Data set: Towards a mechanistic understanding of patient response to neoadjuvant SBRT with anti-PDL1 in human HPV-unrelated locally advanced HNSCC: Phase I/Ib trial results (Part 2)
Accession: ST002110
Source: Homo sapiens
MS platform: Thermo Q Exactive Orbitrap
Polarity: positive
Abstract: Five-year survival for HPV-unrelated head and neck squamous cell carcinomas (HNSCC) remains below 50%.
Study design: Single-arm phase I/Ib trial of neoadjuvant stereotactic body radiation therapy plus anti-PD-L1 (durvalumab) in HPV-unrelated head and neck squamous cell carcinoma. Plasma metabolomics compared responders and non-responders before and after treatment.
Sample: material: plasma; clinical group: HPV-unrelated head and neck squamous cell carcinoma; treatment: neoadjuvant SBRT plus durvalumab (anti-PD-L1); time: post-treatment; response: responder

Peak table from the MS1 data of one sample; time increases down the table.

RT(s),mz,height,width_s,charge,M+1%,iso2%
277,88.023,3.0e4,3,-,-,-
277,125.060,3.6e4,31,-,-,-
277,181.122,3.1e4,17,-,-,-
277,177.980,2.6e4,4,-,-,-
277,363.036,4.1e4,13,-,-,-
277,199.180,3.6e4,7,-,-,-
277,308.887,3.0e4,6,-,-,-
277,357.007,3.0e4,4,-,-,-
277,136.062,2.9e4,3,-,-,-
277,85.028,2.6e4,5,-,-,-
277,105.520,2.5e4,4,-,-,-
277,369.351,2.5e4,3,-,-,-
278,151.075,3.1e4,23,-,-,-
278,103.956,2.8e4,3,-,-,-
278,110.522,1.5e5,12,-,-,-
278,122.547,6.6e4,4,-,-,-
278,112.076,3.2e4,6,-,-,-
278,215.010,3.2e4,3,-,-,-
278,252.943,2.7e4,6,-,-,-
278,195.138,2.7e4,3,-,-,-
278,119.975,3.6e4,5,-,-,-
278,354.285,3.3e4,13,-,-,-
278,165.962,2.8e4,6,-,-,-
278,163.940,2.3e4,4,-,-,-
279,138.055,3.4e4,13,-,-,-
279,129.091,2.9e4,12,-,-,-
279,173.977,2.9e4,5,-,-,-
279,107.950,2.6e4,1,-,-,-
280,116.524,5.1e4,7,-,-,-
280,180.951,4.0e4,7,-,-,-
280,159.006,3.7e4,12,-,-,-
280,234.133,3.3e4,4,-,-,-
280,192.968,3.1e4,5,-,-,-
280,321.905,2.8e4,4,-,-,-
280,171.138,4.2e4,12,-,-,-
280,187.931,4.0e4,10,-,-,-
280,228.232,3.4e4,10,-,-,-
280,126.967,3.3e4,2,-,-,-
280,201.991,3.1e4,4,-,-,-
280,172.152,3.1e4,9,-,-,-
281,85.028,2.9e4,3,-,-,-
281,99.969,2.2e4,2,-,-,-
282,159.962,3.0e4,4,-,-,-
282,126.055,2.7e4,8,-,-,-
282,153.938,4.1e4,3,-,-,-
282,83.085,3.1e4,7,-,-,-
282,137.923,2.9e4,3,-,-,-
283,99.014,1.2e5,9,-,-,-
283,88.023,3.8e4,12,-,-,-
283,241.216,3.7e4,4,-,-,-
283,139.039,3.0e4,12,-,-,-
283,127.112,2.5e4,3,-,-,-
283,213.185,2.9e4,3,-,-,-
284,235.169,3.5e4,24,-,-,-
284,234.956,3.1e4,3,-,-,-
284,172.985,3.1e4,3,-,-,-
284,146.961,3.0e4,13,-,-,-
284,199.180,3.0e4,9,-,-,-
284,241.998,2.7e4,3,-,-,-
284,109.022,9.4e4,3,-,-,-
284,229.011,3.7e4,14,-,-,-
284,144.102,3.2e4,6,-,-,-
284,97.065,3.0e4,4,-,-,-
284,137.096,2.8e4,3,-,-,-
284,144.024,2.8e4,3,-,-,-
284,326.880,2.6e4,3,-,-,-
285,176.927,3.1e4,11,-,-,-
285,111.039,4.1e4,6,-,-,-
285,133.097,3.3e4,7,-,-,-
285,237.945,3.3e4,5,-,-,-
285,215.010,3.2e4,7,-,-,-
285,119.975,3.2e4,8,-,-,-
285,92.071,2.5e4,2,-,-,-
285,125.964,6.4e4,11,-,-,-
285,159.965,3.8e4,15,-,-,-
285,153.127,3.7e4,28,-,-,-
285,159.084,3.6e4,23,-,-,-
285,115.039,3.2e4,18,-,-,-
285,215.016,3.1e4,19,-,-,-
285,137.079,3.0e4,5,-,-,-
285,101.096,2.5e4,6,-,-,-
286,173.117,2.9e4,11,-,-,-
286,172.985,3.1e4,4,-,-,-
287,213.185,2.4e4,5,-,-,-
287,489.958,3.1e4,7,-,-,-
287,195.138,2.9e4,8,-,-,-
287,102.066,2.4e4,1,-,-,-
288,180.978,3.2e4,3,-,-,-
288,267.901,3.0e4,9,-,-,-
288,223.096,2.9e4,8,-,-,-
288,123.117,3.0e4,17,-,-,-
288,126.967,2.6e4,2,-,-,-
288,127.112,2.3e4,2,-,-,-
289,241.998,2.4e4,3,-,-,-
289,97.040,3.1e4,21,-,-,-
289,112.076,2.9e4,7,-,-,-
289,135.927,3.0e4,4,-,-,-
289,124.039,2.8e4,12,-,-,-
289,139.039,2.8e4,2,-,-,-
290,221.994,3.1e4,7,-,-,-
290,127.087,2.5e4,4,-,-,-
290,111.080,2.2e4,3,-,-,-
290,109.022,8.9e4,12,-,-,-
290,320.887,3.9e4,14,-,-,-
290,69.994,2.9e4,4,-,-,-
290,230.982,2.7e4,6,-,-,-
290,144.024,2.5e4,2,-,-,-
290,123.080,2.9e4,19,-,-,-
290,165.962,2.5e4,8,-,-,-
291,187.931,3.4e4,10,-,-,-
291,252.943,2.7e4,4,-,-,-
292,235.169,3.2e4,3,-,-,-
292,99.014,9.5e4,3,-,-,-
292,160.986,6.5e4,18,-,-,-
292,147.076,2.7e4,3,-,-,-
292,128.971,2.6e4,6,-,-,-
293,139.087,2.7e4,6,-,-,-
293,97.065,2.7e4,9,-,-,-
293,291.890,2.9e4,7,-,-,-
293,98.096,2.6e4,4,-,-,-
294,85.028,2.8e4,9,-,-,-
294,137.096,2.8e4,6,-,-,-
294,169.960,2.8e4,7,-,-,-
294,180.978,2.8e4,6,-,-,-
294,106.520,2.6e4,7,-,-,-
294,185.153,2.9e4,14,-,-,-
294,171.138,3.2e4,9,-,-,-
294,241.216,2.7e4,8,-,-,-
294,489.958,2.5e4,3,-,-,-
295,180.950,3.3e4,9,-,-,-
295,182.948,3.1e4,8,-,-,-
295,122.547,3.0e4,3,-,-,-
295,101.096,3.0e4,5,-,-,-
295,252.943,2.9e4,4,-,-,-
295,326.880,2.6e4,4,-,-,-
295,213.185,2.5e4,4,-,-,-
295,99.969,2.5e4,3,-,-,-
295,155.991,3.4e4,5,-,-,-
295,176.927,2.8e4,3,-,-,-
295,107.950,2.4e4,3,-,-,-
296,99.014,9.9e4,5,-,-,-
296,199.180,2.7e4,5,-,-,-
296,136.062,2.7e4,2,-,-,-
297,129.053,2.5e4,5,-,-,-
297,149.988,3.0e4,3,-,-,-
297,157.097,2.7e4,3,-,-,-
297,193.999,2.7e4,5,-,-,-
299,86.084,2.7e4,4,-,-,-
